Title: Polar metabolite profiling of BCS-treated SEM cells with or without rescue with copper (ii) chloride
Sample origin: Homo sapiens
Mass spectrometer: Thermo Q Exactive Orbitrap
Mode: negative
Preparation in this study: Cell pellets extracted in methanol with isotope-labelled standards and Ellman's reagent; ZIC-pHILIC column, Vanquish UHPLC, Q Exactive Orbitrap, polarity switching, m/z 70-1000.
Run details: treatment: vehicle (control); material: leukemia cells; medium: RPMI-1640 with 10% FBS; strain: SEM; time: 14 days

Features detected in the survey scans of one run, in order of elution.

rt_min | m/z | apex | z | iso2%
1.95 | 313.181 | 8.2e5 | - | -
1.95 | 335.223 | 4.5e5 | 1 | -
1.95 | 321.207 | 2.1e5 | - | -
1.96 | 185.155 | 7.8e5 | - | -
1.96 | 193.008 | 6.9e5 | - | -
1.96 | 528.273 | 5.0e5 | 1 | -
1.96 | 233.155 | 4.8e5 | - | -
1.96 | 205.160 | 4.8e5 | - | -
1.96 | 860.616 | 4.8e5 | - | -
1.96 | 794.558 | 4.2e5 | - | -
1.96 | 745.561 | 4.1e5 | - | -
1.96 | 505.187 | 3.9e5 | - | -
1.96 | 257.981 | 3.9e5 | - | -
1.96 | 356.119 | 2.8e5 | - | -
1.96 | 806.560 | 2.6e5 | - | -
1.96 | 761.551 | 2.6e5 | - | -
1.96 | 319.228 | 1.8e5 | - | -
1.96 | 285.207 | 1.8e5 | - | -
1.96 | 319.192 | 1.8e5 | - | -
1.98 | 258.008 | 8.7e5 | - | -
1.98 | 251.483 | 6.4e5 | 2 | -
1.98 | 253.145 | 3.1e5 | - | -
1.98 | 240.034 | 2.6e5 | - | -
1.98 | 325.167 | 1.3e5 | - | -
1.98 | 251.165 | 3.0e5 | - | -
1.98 | 241.145 | 2.5e5 | - | -
1.98 | 515.991 | 2.1e5 | - | -
1.98 | 834.590 | 1.9e5 | - | -
1.98 | 334.980 | 1.7e5 | - | -
1.98 | 267.160 | 1.6e5 | - | -
1.98 | 351.182 | 1.5e5 | - | -
1.98 | 315.255 | 1.4e5 | - | -
1.98 | 281.176 | 1.4e5 | - | -
1.98 | 350.206 | 1.3e5 | - | -
1.98 | 317.176 | 1.2e5 | - | -
1.98 | 319.156 | 1.1e5 | - | -
2.00 | 332.982 | 2.8e5 | - | -
2.00 | 353.234 | 1.5e5 | - | -
2.00 | 526.257 | 1.2e5 | - | -
2.01 | 763.567 | 1.6e6 | 1 | -
2.01 | 770.059 | 5.6e5 | 1 | -
2.01 | 376.973 | 5.4e5 | - | -
2.01 | 211.134 | 3.8e5 | - | -
2.01 | 499.100 | 3.4e5 | - | -
2.01 | 300.045 | 3.2e5 | - | -
2.01 | 249.150 | 3.0e5 | - | -
2.01 | 764.529 | 2.9e5 | - | -
2.01 | 640.905 | 2.3e5 | - | -
2.01 | 521.182 | 2.1e5 | 1 | -
2.01 | 355.250 | 1.8e5 | - | -
2.01 | 791.549 | 1.8e5 | - | -
2.01 | 221.155 | 1.7e5 | - | -
2.01 | 255.160 | 1.6e5 | - | -
2.01 | 349.167 | 1.5e5 | - | -
2.01 | 295.155 | 1.3e5 | - | -
2.01 | 867.564 | 1.3e5 | - | -
2.01 | 379.176 | 1.1e5 | - | -
2.01 | 257.176 | 1.0e5 | - | -
2.03 | 226.181 | 4.1e5 | - | -
2.03 | 345.171 | 1.7e5 | - | -
2.03 | 303.161 | 1.4e5 | - | -
2.03 | 358.138 | 1.1e5 | - | -
2.03 | 138.002 | 1.4e6 | - | -
2.03 | 332.984 | 5.1e5 | - | -
2.03 | 123.015 | 5.0e5 | - | -
2.03 | 349.203 | 4.9e5 | - | -
2.03 | 317.213 | 4.1e5 | - | -
2.03 | 124.023 | 3.5e5 | - | -
2.03 | 355.119 | 3.4e5 | - | -
2.03 | 861.620 | 3.3e5 | - | -
2.03 | 140.018 | 2.8e5 | - | -
2.03 | 288.045 | 2.8e5 | - | -
2.03 | 480.310 | 2.8e5 | 1 | -
2.03 | 327.218 | 2.4e5 | - | -
2.03 | 299.166 | 1.8e5 | - | -
2.03 | 313.145 | 1.8e5 | - | -
2.03 | 355.966 | 1.7e5 | - | -
2.03 | 263.165 | 1.6e5 | - | -
2.03 | 279.160 | 1.5e5 | - | -
2.03 | 239.165 | 1.4e5 | - | -
2.03 | 386.934 | 1.4e5 | - | -
2.03 | 477.080 | 1.3e5 | - | -
2.03 | 264.061 | 1.3e5 | - | -
2.03 | 270.207 | 1.2e5 | - | -
2.03 | 272.039 | 1.1e5 | - | -
2.03 | 273.135 | 1.0e5 | - | -
2.05 | 498.289 | 5.8e5 | 1 | -
2.05 | 262.064 | 3.7e5 | - | -
2.05 | 365.198 | 2.6e5 | 1 | -
2.05 | 500.277 | 1.0e5 | - | -
2.05 | 464.315 | 1.0e5 | - | -
2.06 | 214.009 | 6.6e5 | - | -
2.06 | 357.135 | 4.4e5 | - | -
2.06 | 163.113 | 3.8e5 | - | -
2.06 | 153.092 | 2.6e5 | - | -
2.06 | 253.181 | 2.6e5 | - | -
2.06 | 555.225 | 2.5e5 | 1 | -
2.06 | 155.108 | 2.0e5 | - | -
2.06 | 485.085 | 1.9e5 | - | -
2.06 | 334.211 | 1.7e5 | - | -
2.06 | 301.011 | 1.6e5 | - | -
2.06 | 221.082 | 1.6e5 | - | -
2.06 | 242.052 | 1.4e5 | - | -
2.06 | 778.567 | 1.3e5 | - | -
2.06 | 823.590 | 1.3e5 | - | -
2.06 | 332.035 | 1.2e5 | - | -
2.06 | 554.214 | 1.2e5 | - | -
2.06 | 437.267 | 1.1e5 | - | -
2.06 | 436.284 | 1.1e5 | - | -
2.08 | 315.197 | 1.6e6 | 1 | -
2.08 | 354.962 | 1.1e6 | - | -
2.08 | 591.944 | 8.5e5 | 1 | 16
2.08 | 356.959 | 4.6e5 | 1 | -
2.08 | 371.114 | 2.9e5 | - | -
2.08 | 149.010 | 6.2e5 | - | -
2.08 | 584.358 | 5.1e5 | 1 | -
2.08 | 166.041 | 4.8e5 | - | -
2.08 | 331.192 | 4.8e5 | - | -
2.08 | 177.092 | 4.1e5 | - | -
2.08 | 201.113 | 3.8e5 | - | -
2.08 | 347.187 | 3.6e5 | - | -
2.08 | 575.950 | 3.6e5 | 1 | 17
2.08 | 173.118 | 3.1e5 | - | -
2.08 | 303.948 | 2.9e5 | - | -
2.08 | 316.041 | 2.4e5 | - | -
2.08 | 569.205 | 2.0e5 | 1 | -
2.08 | 360.030 | 1.6e5 | - | -
2.08 | 74.007 | 1.6e5 | - | -
2.08 | 126.012 | 1.5e5 | - | -
2.08 | 125.097 | 1.4e5 | - | -
2.08 | 247.055 | 1.4e5 | - | -
2.08 | 272.050 | 1.4e5 | - | -
2.08 | 183.139 | 1.2e5 | - | -
2.08 | 220.147 | 1.2e5 | - | -
2.08 | 305.140 | 1.2e5 | - | -
2.08 | 291.045 | 1.2e5 | - | -
2.08 | 323.150 | 1.1e5 | - | -
2.08 | 446.898 | 1.1e5 | - | -
2.08 | 271.155 | 1.1e5 | - | -
2.08 | 354.000 | 1.0e5 | - | -
2.10 | 279.045 | 1.2e6 | 1 | -
2.10 | 323.035 | 6.1e5 | 1 | -
2.10 | 257.981 | 2.8e5 | - | -
2.10 | 362.958 | 2.6e5 | - | -
2.10 | 309.062 | 1.2e5 | - | -
2.10 | 293.140 | 1.1e5 | - | -
2.10 | 575.995 | 1.1e5 | - | -
2.11 | 185.969 | 1.2e6 | - | -
2.11 | 482.254 | 2.9e5 | 2 | -
2.11 | 553.207 | 2.5e5 | - | -
2.11 | 582.343 | 2.2e5 | 1 | -
2.11 | 155.071 | 1.7e5 | - | -
2.11 | 221.046 | 1.7e5 | - | -
2.11 | 130.993 | 1.6e5 | - | -
2.11 | 282.021 | 1.4e5 | - | -
2.11 | 343.119 | 1.4e5 | - | -
2.11 | 287.129 | 1.2e5 | - | -
2.11 | 381.192 | 1.1e5 | - | -
2.11 | 341.197 | 1.1e5 | - | -
2.13 | 344.027 | 1.4e6 | 1 | -
2.13 | 329.176 | 8.2e5 | 1 | -
2.13 | 329.234 | 6.1e5 | 1 | -
2.13 | 329.140 | 3.8e5 | 1 | -
2.13 | 556.328 | 3.3e5 | 1 | -
2.13 | 471.069 | 2.4e5 | 1 | -
2.13 | 252.067 | 1.2e5 | - | -
2.13 | 229.959 | 4.6e5 | - | -
2.13 | 318.968 | 3.6e5 | - | -
2.13 | 141.092 | 3.1e5 | - | -
2.13 | 170.986 | 2.7e5 | - | -
2.13 | 214.018 | 2.6e5 | - | -
2.13 | 168.984 | 2.3e5 | - | -
2.13 | 209.046 | 2.2e5 | - | -
2.13 | 225.113 | 1.8e5 | - | -
2.13 | 169.124 | 1.7e5 | - | -
2.13 | 127.113 | 1.6e5 | - | -
2.13 | 182.010 | 1.6e5 | - | -
2.13 | 513.177 | 1.6e5 | - | -
2.13 | 185.987 | 1.5e5 | - | -
2.13 | 362.046 | 1.5e5 | - | -
2.13 | 463.064 | 1.4e5 | - | -
2.13 | 249.077 | 1.4e5 | - | -
2.13 | 332.195 | 1.4e5 | - | -
2.13 | 151.010 | 1.3e5 | - | -
2.13 | 693.261 | 1.2e5 | - | -
2.13 | 557.241 | 1.2e5 | 1 | -
2.13 | 273.150 | 1.1e5 | - | -
2.13 | 283.155 | 1.1e5 | - | -
2.13 | 274.066 | 1.0e5 | - | -
2.13 | 241.108 | 1.0e5 | - | -
2.15 | 378.023 | 3.5e5 | - | -
2.15 | 254.023 | 2.5e5 | - | -
2.15 | 359.151 | 2.0e5 | - | -
2.15 | 254.052 | 1.1e5 | - | -
2.16 | 197.996 | 1.2e6 | 1 | 35
2.16 | 268.029 | 3.3e5 | 1 | -
2.16 | 154.006 | 3.0e5 | - | -
2.16 | 272.063 | 2.9e5 | - | -
2.16 | 136.040 | 2.5e5 | - | -
2.16 | 289.145 | 2.1e5 | - | -
